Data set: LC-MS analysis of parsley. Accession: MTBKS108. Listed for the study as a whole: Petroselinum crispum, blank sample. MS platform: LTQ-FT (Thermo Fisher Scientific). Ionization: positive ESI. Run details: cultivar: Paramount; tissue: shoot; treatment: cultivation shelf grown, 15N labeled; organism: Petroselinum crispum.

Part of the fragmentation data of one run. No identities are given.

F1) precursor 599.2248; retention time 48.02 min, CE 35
peakList = {253.214: 11, 271.197: 14, 417.199: 31, 435.271: 100, 453.349: 12}

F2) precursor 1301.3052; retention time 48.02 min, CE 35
peakList = {793.881: 100}

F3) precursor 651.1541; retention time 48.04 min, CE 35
peakList = {271.081: 100, 433.006: 5, 519.250: 60, 565.100: 6}

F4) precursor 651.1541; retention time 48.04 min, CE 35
peakList = {271.041: 100, 272.071: 13, 519.198: 55, 520.134: 12, 565.163: 6}

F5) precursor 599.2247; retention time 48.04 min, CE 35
peakList = {253.167: 11, 271.088: 17, 417.286: 32, 435.190: 100, 453.320: 16}

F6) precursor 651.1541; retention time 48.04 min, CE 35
peakList = {271.090: 91, 272.090: 100, 273.093: 12, 434.146: 6, 476.256: 5, 519.233: 22, 520.206: 90, 521.252: 17, 566.249: 9}

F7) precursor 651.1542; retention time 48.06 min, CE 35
peakList = {271.088: 100, 433.160: 5, 475.282: 5, 519.209: 65, 565.107: 6}

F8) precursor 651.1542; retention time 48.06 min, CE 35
peakList = {271.077: 100, 272.134: 16, 433.178: 6, 519.151: 62, 520.139: 16, 565.135: 8}

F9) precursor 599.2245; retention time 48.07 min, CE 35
peakList = {253.197: 11, 271.224: 14, 417.198: 33, 434.345: 6, 435.250: 100, 453.338: 14, 555.298: 4}

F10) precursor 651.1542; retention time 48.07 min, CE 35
peakList = {271.107: 100, 272.114: 100, 273.177: 12, 434.147: 5, 476.222: 6, 519.354: 31, 520.193: 85, 521.281: 19, 566.148: 14}

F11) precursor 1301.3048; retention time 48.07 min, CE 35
peakList = {1282.575: 100}

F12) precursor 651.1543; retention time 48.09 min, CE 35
peakList = {271.087: 100, 433.220: 6, 475.271: 4, 519.168: 61, 565.240: 6}

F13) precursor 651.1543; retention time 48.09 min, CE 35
peakList = {271.069: 100, 272.151: 13, 433.173: 4, 519.164: 54, 520.148: 13, 565.195: 5}

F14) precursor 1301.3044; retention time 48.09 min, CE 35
peakList = {669.376: 35, 968.951: 100}

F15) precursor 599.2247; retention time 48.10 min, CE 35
peakList = {253.145: 12, 271.146: 15, 417.224: 34, 435.232: 100, 453.388: 14, 555.396: 5}

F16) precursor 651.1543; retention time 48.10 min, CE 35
peakList = {271.083: 100, 272.099: 88, 273.126: 13, 434.213: 5, 476.172: 6, 519.321: 26, 520.237: 86, 521.260: 16, 566.226: 8}

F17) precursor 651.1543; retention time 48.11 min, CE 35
peakList = {271.071: 100, 433.152: 4, 519.146: 58, 565.137: 6}

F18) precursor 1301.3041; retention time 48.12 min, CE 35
peakList = {979.861: 100}

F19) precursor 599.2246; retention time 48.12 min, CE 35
peakList = {253.124: 11, 271.274: 15, 417.283: 28, 435.210: 100, 453.339: 12}

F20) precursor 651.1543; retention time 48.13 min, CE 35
peakList = {271.080: 97, 272.039: 100, 273.081: 11, 434.156: 7, 476.219: 5, 519.297: 29, 520.215: 94, 521.149: 17, 566.201: 8}

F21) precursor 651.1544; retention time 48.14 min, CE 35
peakList = {271.086: 100, 433.061: 5, 519.176: 61, 565.220: 4}

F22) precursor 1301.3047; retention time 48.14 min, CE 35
peakList = {1007.331: 100, 1118.970: 78}

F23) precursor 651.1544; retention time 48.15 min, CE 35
peakList = {271.137: 100, 272.123: 91, 273.119: 10, 434.179: 5, 519.307: 32, 520.227: 89, 521.252: 19, 566.271: 8}

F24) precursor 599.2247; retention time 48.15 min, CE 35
peakList = {253.200: 15, 271.131: 16, 417.273: 34, 435.190: 100, 453.262: 13}

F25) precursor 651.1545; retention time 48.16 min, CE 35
peakList = {271.063: 100, 433.213: 7, 519.131: 62, 565.112: 5}

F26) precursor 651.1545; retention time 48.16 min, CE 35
peakList = {271.055: 100, 272.137: 16, 433.100: 4, 519.172: 58, 520.161: 14, 565.200: 7}

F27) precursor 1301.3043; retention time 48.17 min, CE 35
peakList = {1046.790: 100}

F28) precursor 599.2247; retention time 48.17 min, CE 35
peakList = {253.158: 16, 271.184: 15, 417.263: 33, 435.201: 100, 453.327: 12, 555.396: 5}

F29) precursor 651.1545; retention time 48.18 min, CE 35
peakList = {271.074: 98, 272.085: 100, 273.084: 13, 434.220: 5, 476.189: 5, 519.312: 26, 520.238: 83, 521.161: 19, 566.169: 8}

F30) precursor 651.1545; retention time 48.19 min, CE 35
peakList = {271.055: 100, 272.075: 15, 433.166: 5, 475.264: 4, 519.122: 61, 520.173: 17, 565.064: 7}

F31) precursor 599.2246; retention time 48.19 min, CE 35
peakList = {253.224: 17, 271.115: 16, 417.360: 30, 435.229: 100, 453.357: 13}

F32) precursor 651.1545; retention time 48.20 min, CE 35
peakList = {271.149: 100, 272.098: 83, 273.187: 13, 434.244: 6, 476.215: 5, 519.378: 29, 520.178: 81, 521.263: 17, 566.198: 9}

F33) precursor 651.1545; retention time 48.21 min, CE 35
peakList = {271.110: 100, 433.206: 7, 519.171: 54}

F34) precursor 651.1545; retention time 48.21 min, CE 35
peakList = {271.106: 100, 272.178: 14, 433.146: 5, 519.170: 58, 520.098: 16, 565.109: 5}

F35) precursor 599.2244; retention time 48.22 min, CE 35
peakList = {253.151: 16, 271.216: 14, 417.282: 33, 435.263: 100, 453.342: 14}

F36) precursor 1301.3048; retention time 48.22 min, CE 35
peakList = {896.067: 100}

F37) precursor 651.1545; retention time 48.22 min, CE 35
peakList = {271.096: 97, 272.090: 96, 273.131: 14, 434.140: 6, 476.237: 4, 519.178: 22, 520.191: 100, 521.247: 21, 566.118: 10}

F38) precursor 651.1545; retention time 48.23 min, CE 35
peakList = {271.051: 100, 433.160: 4, 519.275: 58, 565.162: 6}

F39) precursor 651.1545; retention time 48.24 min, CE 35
peakList = {271.061: 100, 272.140: 13, 433.237: 5, 519.160: 60, 520.254: 12, 565.114: 6}

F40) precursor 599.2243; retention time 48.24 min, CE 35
peakList = {253.082: 14, 271.110: 13, 417.296: 33, 435.223: 100, 453.287: 15}

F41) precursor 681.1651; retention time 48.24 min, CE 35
peakList = {286.112: 11, 301.128: 100, 463.236: 6, 505.250: 4, 549.155: 48, 595.115: 6}

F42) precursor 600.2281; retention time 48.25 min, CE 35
peakList = {253.125: 15, 271.158: 14, 417.222: 30, 418.231: 6, 435.224: 100, 436.327: 18, 453.357: 13}

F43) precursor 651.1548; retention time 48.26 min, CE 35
peakList = {271.087: 100, 433.134: 6, 519.138: 56, 565.175: 5}

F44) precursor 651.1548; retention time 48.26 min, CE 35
peakList = {271.071: 100, 272.061: 14, 433.169: 4, 519.157: 60, 520.186: 13, 565.120: 6}

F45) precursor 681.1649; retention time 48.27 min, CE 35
peakList = {286.105: 7, 301.111: 100, 463.224: 6, 549.191: 45, 595.187: 7}

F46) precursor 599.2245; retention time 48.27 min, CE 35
peakList = {253.128: 18, 271.199: 14, 417.235: 28, 418.262: 6, 435.248: 100, 436.280: 17, 453.305: 14, 555.311: 4}

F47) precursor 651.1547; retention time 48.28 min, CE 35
peakList = {271.087: 100, 433.140: 6, 519.154: 59, 565.098: 5}

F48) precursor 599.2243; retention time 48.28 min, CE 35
peakList = {253.185: 17, 271.139: 15, 417.363: 28, 434.335: 5, 435.260: 100, 453.322: 15, 555.286: 5}

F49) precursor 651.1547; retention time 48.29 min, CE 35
peakList = {271.077: 100, 272.177: 13, 433.208: 5, 519.183: 57, 520.150: 14, 565.139: 5}

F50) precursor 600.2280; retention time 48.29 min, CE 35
peakList = {253.132: 15, 271.108: 14, 417.239: 26, 418.323: 7, 435.235: 100, 436.207: 19, 453.309: 11, 555.380: 4}

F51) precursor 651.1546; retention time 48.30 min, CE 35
peakList = {271.124: 100, 433.088: 5, 519.220: 56, 565.217: 6}

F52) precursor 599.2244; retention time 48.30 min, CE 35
peakList = {253.157: 16, 271.139: 13, 417.174: 32, 435.246: 100, 453.252: 12}

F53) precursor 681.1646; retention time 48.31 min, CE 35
peakList = {286.162: 8, 301.090: 100, 463.161: 6, 549.174: 47, 595.197: 7}

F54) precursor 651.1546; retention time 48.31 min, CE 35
peakList = {271.083: 100, 272.099: 14, 433.043: 4, 519.152: 62, 520.256: 12, 565.144: 6}

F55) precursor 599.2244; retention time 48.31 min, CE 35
peakList = {253.147: 20, 271.125: 16, 417.218: 31, 418.240: 6, 435.214: 100, 436.285: 23, 453.271: 12, 555.342: 4}

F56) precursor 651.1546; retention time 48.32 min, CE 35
peakList = {271.062: 100, 433.182: 6, 519.189: 61, 565.260: 5}

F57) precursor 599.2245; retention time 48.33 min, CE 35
peakList = {253.130: 16, 271.166: 13, 417.227: 29, 418.319: 5, 435.238: 100, 436.253: 19, 453.293: 12}

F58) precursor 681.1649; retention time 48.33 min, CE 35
peakList = {286.113: 10, 301.136: 100, 302.131: 16, 463.123: 5, 549.182: 49, 550.231: 13, 595.100: 7}

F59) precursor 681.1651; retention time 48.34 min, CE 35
peakList = {286.164: 8, 301.110: 100, 463.132: 6, 549.187: 48, 595.203: 7}

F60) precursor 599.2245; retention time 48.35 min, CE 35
peakList = {253.085: 16, 271.196: 14, 417.312: 30, 435.188: 100, 453.296: 13}

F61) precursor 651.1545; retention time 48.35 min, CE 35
peakList = {271.077: 100, 433.241: 7, 519.126: 58, 565.210: 6}

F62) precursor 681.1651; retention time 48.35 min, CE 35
peakList = {286.123: 10, 301.146: 100, 302.236: 25, 549.184: 45, 550.190: 18, 595.092: 8}

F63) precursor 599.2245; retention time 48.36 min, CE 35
peakList = {253.213: 17, 271.178: 14, 417.249: 27, 418.282: 7, 435.243: 100, 436.294: 16, 453.278: 11, 555.333: 5}
